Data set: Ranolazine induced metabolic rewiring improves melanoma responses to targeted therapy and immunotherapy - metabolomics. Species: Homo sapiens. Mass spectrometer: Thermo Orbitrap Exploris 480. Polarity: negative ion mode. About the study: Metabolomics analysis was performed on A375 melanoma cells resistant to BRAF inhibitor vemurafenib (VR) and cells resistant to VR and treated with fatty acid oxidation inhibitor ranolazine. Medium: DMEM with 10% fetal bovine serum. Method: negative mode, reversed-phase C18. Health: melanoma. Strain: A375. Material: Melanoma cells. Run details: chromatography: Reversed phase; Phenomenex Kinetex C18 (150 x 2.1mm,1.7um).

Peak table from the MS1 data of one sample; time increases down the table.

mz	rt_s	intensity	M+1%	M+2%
234.976	70	4.4e5	-	-
92.025	70	1.1e5	-	-
82.030	70	6.8e4	-	-
99.009	70	7.6e4	-	-
84.009	70	7.4e4	-	-
125.036	70	6.4e4	-	-
111.020	70	6.3e4	-	-
246.075	71	5.8e4	-	-
96.970	71	5.5e5	-	-
89.024	71	4.7e5	-	-
99.009	73	6.9e4	-	-
142.020	74	3.9e5	-	-
141.014	74	5.0e4	-	-
84.991	74	2.7e5	-	-
87.009	74	1.9e5	-	-
102.020	74	5.3e4	-	-
121.030	74	2.2e5	-	-
74.025	75	3.3e5	-	-
96.970	76	5.0e5	-	-
68.014	76	2.8e5	-	-
84.991	76	2.7e5	-	-
227.402	77	6.5e4	-	-
85.004	78	1.5e5	-	-
98.025	78	3.0e5	-	-
75.009	78	4.4e5	-	-
164.072	78	3.8e5	11	-
72.993	78	1.0e5	-	-
232.059	78	5.0e4	-	-
121.030	79	2.5e5	-	-
86.025	79	2.4e5	-	-
68.014	79	2.9e5	-	-
97.041	79	2.1e5	-	-
89.024	80	5.0e5	-	-
116.929	80	6.7e5	-	-
115.051	80	3.2e5	-	-
142.020	80	3.0e5	-	-
121.030	81	2.3e5	-	-
84.991	81	2.3e5	-	-
99.009	81	6.7e4	-	-
74.025	82	3.3e5	-	-
142.020	82	2.5e5	-	-
121.030	82	2.4e5	-	-
227.401	82	6.6e4	-	-
116.929	83	7.2e5	-	-
87.009	83	1.9e5	-	-
89.024	84	4.6e5	-	-
142.021	84	2.2e5	-	-
116.929	84	7.1e5	-	-
121.030	84	2.1e5	-	-
99.009	84	5.9e4	-	-
227.399	85	6.3e4	-	-
96.970	85	4.1e5	-	-
84.991	85	2.5e5	-	-
121.030	85	2.4e5	-	-
69.009	85	1.3e5	-	-
73.041	85	5.4e4	-	-
84.991	87	2.1e5	-	-
117.019	87	9.5e4	-	-
227.401	87	5.4e4	-	-
89.024	87	5.1e5	-	-
72.009	87	1.5e5	-	-
160.936	87	9.9e4	-	-
68.014	88	2.7e5	-	-
194.906	89	2.1e5	-	-
91.004	89	5.6e4	-	-
75.009	89	4.8e5	-	-
96.970	89	3.5e5	-	-
113.036	89	1.6e5	-	-
187.098	90	7.9e4	-	-
115.051	90	3.0e5	-	-
316.979	90	9.1e4	9	12
221.958	90	1.6e5	-	-
202.987	90	1.3e5	-	-
302.963	91	8.2e4	-	-
238.969	91	5.7e4	-	-
75.009	91	4.1e5	-	-
217.003	91	2.3e5	-	-
220.960	91	1.7e5	-	-
176.970	91	6.1e4	-	-
235.974	91	6.3e5	7	4
303.961	91	7.4e4	-	-
222.956	92	6.5e4	-	-
227.400	92	5.8e4	-	-
235.974	92	6.2e5	2	4
236.971	92	3.8e5	6	-
96.960	93	9.2e4	-	-
157.123	93	7.3e5	-	-
177.968	94	1.7e5	-	-
96.970	94	3.2e5	-	-
174.955	94	1.2e5	-	-
121.030	94	2.5e5	-	-
68.014	95	2.5e5	-	-
227.399	96	5.3e4	-	-
194.906	97	2.2e5	-	-
146.966	97	8.2e4	-	-
112.986	97	6.9e5	-	-
235.974	97	6.0e5	-	-
157.123	97	6.8e5	-	-
89.024	97	4.7e5	-	-
116.035	97	1.0e5	-	-
98.025	98	3.1e5	-	-
194.906	99	1.8e5	-	-
68.014	100	3.2e5	-	-
99.020	100	1.6e5	-	-
115.051	101	3.1e5	-	-
84.991	101	1.8e5	-	-
68.014	102	2.9e5	-	-
121.030	102	2.4e5	-	-
113.036	102	1.5e5	-	-
103.004	102	5.3e4	-	-
115.051	103	3.0e5	-	-
99.020	103	1.4e5	-	-
68.014	104	2.6e5	-	-
132.923	104	6.4e4	-	-
157.051	104	1.5e5	-	-
211.061	104	6.4e4	-	-
114.020	105	1.1e5	-	-
127.076	105	6.8e4	-	-
312.095	105	2.6e5	13	-
326.111	105	2.0e5	13	-
213.077	105	1.6e5	-	-
302.066	105	1.1e5	-	-
266.090	105	1.0e5	-	-
171.066	105	7.8e4	-	-
329.085	105	5.9e4	-	-
215.093	105	7.0e5	10	-
245.103	105	3.4e5	14	-
187.098	105	3.3e5	-	-
87.045	105	1.5e5	-	-
134.047	105	1.3e5	-	-
95.025	105	1.3e5	-	-
167.035	105	6.7e4	-	-
123.045	105	6.1e4	-	-
259.082	105	5.4e4	-	-
227.093	105	1.8e5	15	-
243.087	105	1.1e5	-	-
265.094	105	6.5e4	-	-
241.072	106	8.8e4	-	-
263.097	106	6.3e4	-	-
164.072	106	6.2e4	-	-
229.108	106	4.9e5	11	-
201.026	106	1.5e5	15	-
145.087	106	1.1e5	-	-
186.114	106	8.3e4	-	-
281.108	106	7.9e4	-	-
267.088	106	7.0e4	-	-
168.003	106	6.3e4	-	-
273.098	106	4.0e5	16	-
247.119	106	2.3e5	-	-
197.082	106	1.6e5	-	-
187.010	106	9.4e4	-	-
165.019	106	7.3e4	-	-
189.113	106	6.5e4	-	-
137.024	106	6.2e4	-	-
173.082	106	5.8e4	-	-
297.098	106	5.5e4	-	-
257.103	107	7.1e5	14	-
199.098	107	4.1e5	13	-
271.070	107	2.6e5	-	-
285.098	107	9.0e4	-	-
227.402	107	7.7e4	-	-
179.035	107	5.1e4	-	-
201.113	107	4.3e5	11	-
259.119	107	4.1e5	15	-
106.041	107	3.2e5	-	-
375.166	107	3.0e5	16	-
243.171	107	2.0e5	-	-
109.041	107	1.8e5	-	-
299.114	107	1.7e5	-	-
155.108	107	8.2e4	-	-
91.030	107	7.9e4	-	-
124.052	107	6.6e4	-	-
281.103	107	5.6e4	-	-
110.036	107	5.1e4	-	-
273.134	107	7.2e5	16	-
311.114	107	8.6e4	-	-
283.083	107	8.0e4	-	-
233.103	107	6.1e4	-	-
360.239	107	1.2e5	-	-
253.108	107	1.0e5	-	-
369.156	107	9.8e4	-	-
325.129	107	8.5e4	-	-
193.051	107	6.9e4	-	-
371.135	107	6.4e4	-	-
256.155	107	5.8e4	-	-
369.119	107	5.1e4	-	-
289.129	108	7.0e5	14	-
171.048	108	3.2e5	-	-
182.010	108	3.0e5	-	-
255.088	108	2.0e5	-	-
101.061	108	1.9e5	-	-
327.145	108	1.7e5	-	-
159.103	108	1.5e5	-	-
211.098	108	1.2e5	-	-
183.005	108	1.2e5	-	-
355.140	108	1.0e5	-	-
503.213	108	9.3e4	-	-
341.124	108	9.3e4	-	-
383.171	108	7.7e4	-	-
385.151	108	7.5e4	-	-
